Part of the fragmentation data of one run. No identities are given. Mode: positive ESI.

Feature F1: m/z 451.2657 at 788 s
peaks:
  442.397: 7
  435.000: 4
  434.248: 7
  433.214: 100
  432.197: 20
  428.716: 5
  423.404: 4
  419.101: 15
  415.397: 9
  410.115: 5
  407.293: 3
  405.319: 9
  397.267: 4
  393.346: 11
  391.977: 8
  391.079: 20
  387.273: 3
  367.007: 3
  366.020: 8
  363.386: 8
  361.173: 5
  335.235: 3
  333.369: 4
  323.152: 4
  319.319: 5
  297.170: 8
  249.107: 6
  245.081: 4
  223.096: 4
  221.088: 4
  195.107: 7
  169.050: 4
  167.949: 4
  151.100: 4
  122.953: 3
  121.031: 4

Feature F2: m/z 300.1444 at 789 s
peaks:
  283.252: 73
  282.230: 100
  272.277: 7
  268.273: 6
  265.201: 4
  258.227: 5
  257.034: 3
  243.801: 5
  241.911: 4
  241.153: 13
  240.140: 17
  230.016: 4
  225.116: 11
  215.019: 9
  212.253: 7
  209.237: 14
  197.092: 4
  195.201: 4
  185.936: 5
  185.148: 5
  184.174: 8
  166.130: 6
  158.104: 4
  153.096: 10
  138.930: 4
  137.123: 5
  114.096: 5
  109.883: 4
  98.055: 5

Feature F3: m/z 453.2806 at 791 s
peaks:
  436.385: 46
  435.344: 100
  434.495: 15
  425.444: 5
  421.341: 35
  418.331: 7
  417.362: 16
  411.331: 12
  407.420: 7
  395.191: 19
  394.200: 5
  393.301: 38
  392.444: 4
  379.270: 4
  375.390: 5
  368.745: 4
  365.145: 8
  357.334: 8
  353.352: 4
  351.161: 6
  338.958: 5
  335.151: 6
  330.133: 6
  327.293: 4
  323.279: 5
  321.184: 7
  318.726: 4
  317.009: 4
  307.373: 5
  281.091: 4
  268.248: 5
  265.096: 4
  251.131: 4
  225.214: 9
  208.999: 4
  123.019: 4

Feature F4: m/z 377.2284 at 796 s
peaks:
  360.279: 54
  359.310: 100
  358.271: 12
  341.288: 18
  336.722: 7
  335.229: 17
  334.206: 10
  331.161: 5
  321.158: 10
  320.113: 7
  319.280: 15
  317.149: 21
  303.145: 16
  295.090: 10
  293.292: 17
  277.226: 5
  275.240: 5
  265.309: 10
  262.291: 8
  261.091: 22
  251.191: 7
  249.224: 7
  227.973: 7
  221.079: 7
  206.050: 4
  191.230: 7
  179.087: 5
  169.138: 7
  165.194: 5
  155.854: 5
  151.182: 11
  149.177: 6
  133.095: 4
  122.963: 9
  109.033: 6
  88.073: 4

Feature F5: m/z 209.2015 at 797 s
peaks:
  192.174: 6
  191.055: 100
  182.175: 20
  181.015: 8
  177.088: 4
  173.147: 4
  167.826: 6
  167.098: 39
  163.148: 19
  151.090: 12
  149.918: 6
  148.973: 30
  146.841: 5
  139.146: 23
  136.054: 8
  123.111: 4
  113.029: 4

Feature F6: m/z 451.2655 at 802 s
peaks:
  434.325: 11
  433.297: 100
  432.318: 11
  419.292: 7
  417.233: 3
  416.344: 5
  415.235: 17
  410.166: 5
  409.072: 4
  405.306: 5
  393.126: 14
  391.934: 4
  391.173: 22
  389.190: 4
  387.288: 5
  377.248: 6
  363.245: 6
  362.379: 4
  319.233: 7
  307.098: 4
  270.944: 3
  268.144: 6
  243.145: 4
  235.135: 4
  229.071: 3
  211.081: 7
  193.168: 5
  165.085: 4
  151.156: 3

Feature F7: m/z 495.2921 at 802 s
peaks:
  439.203: 100
  383.139: 22
  202.962: 9
  130.937: 10
  125.873: 13
  92.019: 12

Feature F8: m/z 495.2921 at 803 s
peaks:
  478.354: 37
  477.321: 98
  476.505: 8
  464.368: 4
  463.270: 6
  459.499: 15
  452.971: 4
  449.500: 14
  443.163: 6
  439.213: 100
  438.368: 11
  437.229: 38
  435.836: 20
  435.041: 53
  431.274: 5
  421.415: 9
  410.021: 13
  407.223: 22
  395.310: 13
  392.272: 4
  383.162: 6
  327.262: 5
  325.112: 4
  307.250: 13
  306.289: 6
  283.275: 5
  281.337: 7
  278.281: 6
  247.291: 4
  221.022: 6
  197.154: 6
  169.067: 10
  159.065: 9
  133.022: 4
  123.098: 4
  108.930: 6

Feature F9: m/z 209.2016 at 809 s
peaks:
  191.076: 100
  181.048: 7
  177.143: 3
  167.915: 3
  166.986: 34
  163.189: 7
  151.200: 4
  149.068: 74
  139.125: 14
  136.988: 6
  134.978: 6
  133.144: 7
  123.041: 4
  112.935: 7
  109.135: 5
  98.989: 4

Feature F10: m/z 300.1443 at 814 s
peaks:
  287.883: 5
  284.108: 25
  283.111: 100
  281.084: 4
  278.106: 6
  269.071: 18
  264.964: 13
  259.918: 13
  259.211: 11
  256.927: 6
  256.099: 21
  255.181: 20
  252.852: 5
  243.164: 7
  242.131: 25
  241.060: 26
  240.126: 43
  236.780: 16
  231.220: 27
  227.102: 5
  213.050: 12
  212.256: 7
  201.093: 4
  196.973: 25
  195.100: 5
  191.167: 16
  188.943: 7
  185.090: 9
  171.116: 6
  169.071: 6
  161.175: 7
  158.040: 4
  156.918: 6
  156.115: 5
  122.953: 5
  113.010: 6

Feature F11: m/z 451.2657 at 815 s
peaks:
  434.345: 7
  433.217: 100
  424.191: 3
  419.227: 14
  417.385: 4
  415.322: 17
  410.081: 9
  408.885: 7
  405.338: 7
  404.274: 5
  393.212: 10
  392.085: 5
  391.174: 17
  387.388: 6
  378.202: 7
  377.215: 4
  375.170: 4
  373.349: 3
  367.051: 5
  364.293: 3
  363.258: 3
  359.281: 5
  351.147: 4
  347.225: 4
  338.283: 5
  321.171: 5
  310.279: 4
  305.212: 5
  303.062: 4
  295.009: 3
  288.931: 3
  264.138: 4
  257.175: 3
  155.053: 7
  151.039: 5
  123.105: 4

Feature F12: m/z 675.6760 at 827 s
peaks:
  338.343: 7
  186.078: 13
  185.077: 27
  184.074: 100

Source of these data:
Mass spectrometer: LTQ Velos ETD
Run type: pooled QC
Method: LC-MS/MS lipidomics positive mode
Project: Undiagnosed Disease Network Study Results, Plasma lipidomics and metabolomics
